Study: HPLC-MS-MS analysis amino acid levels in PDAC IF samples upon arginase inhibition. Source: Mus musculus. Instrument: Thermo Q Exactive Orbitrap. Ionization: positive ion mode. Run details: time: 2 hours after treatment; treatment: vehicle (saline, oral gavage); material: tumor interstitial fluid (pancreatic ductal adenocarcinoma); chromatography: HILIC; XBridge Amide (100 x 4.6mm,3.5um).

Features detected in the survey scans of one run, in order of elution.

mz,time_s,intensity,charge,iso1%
224.0875,403,9.7e4,-,-
75.0570,403,9.4e4,-,-
160.9012,403,9.2e4,-,-
316.1609,403,8.8e4,-,-
240.9994,403,8.0e4,-,-
259.0598,403,7.9e4,-,-
420.9690,403,7.3e4,-,-
258.1081,403,7.1e4,-,-
137.1887,403,6.2e4,-,-
245.1147,403,6.1e4,-,-
144.9273,403,6.0e4,-,-
89.1072,403,5.2e4,-,-
123.9406,403,4.0e4,-,-
442.9603,403,3.7e4,-,-
148.1329,403,3.6e4,-,-
216.0273,403,3.5e4,-,-
218.9429,404,8.7e5,1,4
122.0811,404,8.5e5,-,-
215.2227,404,6.9e5,1,15
196.9521,404,5.8e5,-,-
245.2333,404,4.5e5,-,-
112.1120,404,2.5e5,-,-
232.2016,404,2.3e5,-,-
184.0637,404,1.9e5,-,-
223.0580,404,1.8e5,-,-
147.1621,404,1.7e5,-,-
260.0438,404,1.6e5,-,-
210.2665,404,1.5e5,-,-
204.2199,404,1.2e5,-,-
226.0818,404,9.7e4,-,-
146.1596,404,9.6e4,-,-
146.1698,404,9.3e4,-,-
244.2492,404,8.9e4,-,-
247.0036,404,8.8e4,-,-
78.9556,404,8.5e4,-,-
256.9732,404,7.8e4,-,-
379.9933,404,7.6e4,-,-
213.1594,404,7.4e4,-,-
65.0192,404,7.3e4,-,-
436.9435,404,7.2e4,-,-
320.9878,404,7.1e4,-,-
236.9149,404,6.7e4,-,-
161.9925,404,6.0e4,-,-
338.9761,404,5.1e4,-,-
160.1693,404,4.5e4,-,-
198.9504,404,4.2e4,-,-
264.9753,404,4.2e4,-,-
452.9174,404,3.6e4,-,-
169.1333,404,3.4e4,-,-
87.0916,404,3.4e4,-,-
202.9690,406,6.8e5,1,5
196.9833,406,5.5e5,-,-
146.0186,406,4.4e5,-,-
200.0539,406,4.3e5,-,-
212.9572,406,4.0e5,-,-
262.9814,406,3.9e5,-,-
186.9951,406,3.6e5,-,-
163.1089,406,3.5e5,-,-
225.0717,406,3.1e5,-,-
201.0647,406,2.5e5,-,-
120.1032,406,2.3e5,-,-
360.9576,406,2.2e5,-,-
276.0399,406,2.2e5,-,-
339.0168,406,2.1e5,-,-
311.0396,406,1.9e5,-,-
185.0910,406,1.8e5,-,-
218.0333,406,1.8e5,-,-
295.0656,406,1.7e5,-,-
175.9988,406,1.7e5,-,-
284.1254,406,1.6e5,-,-
235.0135,406,1.5e5,-,-
206.0270,406,1.4e5,-,-
268.1514,406,1.4e5,-,-
284.9720,406,1.3e5,-,-
177.0744,406,1.2e5,-,-
114.0695,406,1.1e5,-,-
98.9748,406,1.1e5,-,-
115.0501,406,1.1e5,-,-
180.0419,406,9.2e4,-,-
344.9832,406,9.1e4,-,-
295.0343,406,8.4e4,-,-
182.0257,406,7.8e4,-,-
102.0913,406,7.3e4,-,-
227.9699,406,6.6e4,-,-
243.9438,406,5.2e4,-,-
304.0077,406,5.1e4,-,-
150.9766,406,4.7e4,-,-
268.9982,406,4.5e4,-,-
377.1444,406,4.3e4,-,-
395.9671,406,4.1e4,-,-
240.0154,406,3.9e4,-,-
242.2111,406,3.8e4,-,-
458.9344,406,3.7e4,-,-
201.0719,406,3.4e4,-,-
154.0721,407,5.0e5,-,-
183.0612,407,3.5e5,-,-
184.0452,407,2.1e5,-,-
240.0652,407,2.1e5,-,-
166.0512,407,1.8e5,-,-
173.1166,407,1.3e5,-,-
170.1173,407,9.8e4,-,-
340.9899,407,9.2e4,-,-
124.0238,407,8.6e4,-,-
323.0393,407,7.3e4,-,-
160.0249,407,6.6e4,-,-
434.3117,407,6.4e4,-,-
116.8907,407,6.4e4,-,-
204.0155,407,6.1e4,-,-
148.0423,407,6.1e4,-,-
495.2404,407,5.9e4,-,-
245.0421,407,5.2e4,-,-
141.1020,407,4.5e4,-,-
248.1631,407,3.4e4,-,-
143.9944,407,3.4e4,-,-
117.1133,408,8.3e5,-,-
101.0709,408,4.9e5,-,-
80.9478,408,4.2e5,-,-
114.8926,408,3.8e5,-,-
98.9186,408,3.2e5,-,-
155.0870,408,2.8e5,-,-
115.0631,408,2.4e5,-,-
129.1021,408,2.2e5,-,-
213.9341,408,2.1e5,-,-
178.0720,408,1.4e5,-,-
451.2139,408,1.4e5,-,-
196.0958,408,1.3e5,-,-
82.9448,408,1.1e5,-,-
188.1279,408,1.1e5,-,-
86.0712,408,9.3e4,-,-
146.1172,408,8.4e4,-,-
170.8540,408,7.7e4,-,-
490.2851,408,7.5e4,-,-
121.9744,408,7.3e4,-,-
215.9313,408,6.8e4,-,-
165.1133,408,6.0e4,-,-
178.1231,408,5.7e4,-,-
172.8514,408,5.6e4,-,-
246.7837,408,5.3e4,-,-
358.0112,408,5.1e4,-,-
123.0844,408,4.6e4,-,-
254.9605,408,4.6e4,-,-
180.0321,408,4.3e4,-,-
119.0351,408,3.6e4,-,-
253.0605,408,3.3e4,-,-
124.0868,410,7.4e5,1,7
345.2488,410,7.1e5,-,-
273.0839,410,5.7e5,-,-
446.2586,410,2.2e5,-,-
126.0661,410,1.5e5,-,-
266.1382,410,1.5e5,-,-
197.9602,410,1.4e5,-,-
274.1644,410,1.4e5,-,-
238.9869,410,1.1e5,-,-
214.9424,410,1.0e5,-,-
230.9162,410,9.7e4,-,-
166.1225,410,9.2e4,-,-
242.1130,410,7.6e4,-,-
189.8898,410,6.9e4,-,-
261.1305,410,6.5e4,-,-
232.9133,410,6.0e4,-,-
216.9397,410,5.9e4,-,-
300.1799,410,4.7e4,-,-
162.1121,410,4.0e4,-,-
290.1591,410,3.9e4,-,-
156.1381,410,3.8e4,-,-
198.0102,411,6.0e5,-,-
166.0721,411,3.8e5,-,-
210.1332,411,3.1e5,-,-
209.9869,411,3.0e5,-,-
402.2324,411,2.8e5,-,-
156.9837,411,2.7e5,-,-
211.9839,411,1.7e5,-,-
200.0074,411,1.7e5,-,-
168.9604,411,1.3e5,-,-
287.1960,411,1.0e5,-,-
158.9806,411,9.1e4,-,-
298.1138,411,7.3e4,-,-
216.0206,411,4.8e4,-,-
263.1386,411,4.7e4,-,-
260.1853,411,4.4e4,-,-
213.9807,411,3.8e4,-,-
191.1322,411,3.7e4,-,-
240.1015,413,3.1e5,1,16
170.9575,413,7.1e4,-,-
218.0818,413,4.0e4,-,-
118.1225,413,3.2e4,-,-
182.0478,414,4.8e4,-,-
150.1175,414,4.5e4,-,-
244.1540,416,1.4e5,-,-
358.2063,416,1.1e5,-,-
116.1068,418,3.2e5,-,-
150.1186,418,5.2e4,-,-
259.1033,418,3.8e4,-,-
112.0504,419,3.5e5,1,5
150.1059,419,6.0e4,-,-
155.1177,419,4.6e4,-,-
88.0635,419,3.6e4,-,-
228.0976,421,1.3e5,-,-
196.1330,421,5.4e4,-,-
411.1172,421,4.7e4,-,-
